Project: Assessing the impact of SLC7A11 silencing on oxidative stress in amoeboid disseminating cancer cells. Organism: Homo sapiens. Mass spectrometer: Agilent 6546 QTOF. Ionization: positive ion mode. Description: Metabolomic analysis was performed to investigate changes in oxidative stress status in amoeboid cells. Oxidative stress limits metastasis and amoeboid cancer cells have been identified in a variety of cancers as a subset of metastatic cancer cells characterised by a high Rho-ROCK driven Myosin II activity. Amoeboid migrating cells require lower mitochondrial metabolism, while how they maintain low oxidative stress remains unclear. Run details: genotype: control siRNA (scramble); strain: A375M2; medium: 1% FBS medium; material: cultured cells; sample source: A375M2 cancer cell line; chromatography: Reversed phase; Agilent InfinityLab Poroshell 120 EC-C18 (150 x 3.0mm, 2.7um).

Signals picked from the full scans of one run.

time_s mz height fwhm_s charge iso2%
900 431.195 5.6e3 5 - -
901 120.043 8.8e3 7 - -
903 362.324 1.4e4 5 - -
903 384.306 1.1e4 8 - -
904 186.220 8.3e3 5 - -
904 252.267 6.8e3 6 - -
904 224.236 5.3e3 11 - -
904 283.308 4.9e3 8 - -
904 241.262 4.7e3 7 - -
904 255.277 4.6e3 9 - -
905 268.298 7.1e3 6 - -
905 269.293 6.0e3 5 - -
905 196.916 5.9e3 17 - -
905 266.282 5.2e3 7 - -
905 210.221 4.9e3 7 - -
906 397.339 2.2e4 7 1 -
906 326.314 9.1e3 4 - -
906 548.336 7.4e3 12 - -
906 519.310 6.0e3 17 - -
907 331.247 1.6e4 5 1 -
907 462.840 4.6e3 85 - -
908 343.293 1.4e4 5 1 -
908 501.194 6.7e3 11 - -
908 353.154 5.0e3 5 - -
908 382.340 4.7e3 5 - -
909 240.230 1.2e4 5 - -
909 519.144 7.0e3 6 - -
910 320.851 5.1e3 44 - -
913 523.177 1.3e4 6 1 -
913 323.303 6.5e3 5 - -
913 341.314 5.7e3 4 - -
913 246.126 4.5e3 5 - -
914 267.095 4.6e3 5 - -
915 339.175 4.9e3 5 - -
915 632.788 4.7e3 48 - -
915 359.237 4.7e3 11 - -
916 355.330 6.6e3 6 - -
916 418.866 4.7e3 10 - -
917 353.387 9.5e3 10 - -
917 339.132 5.6e3 6 - -
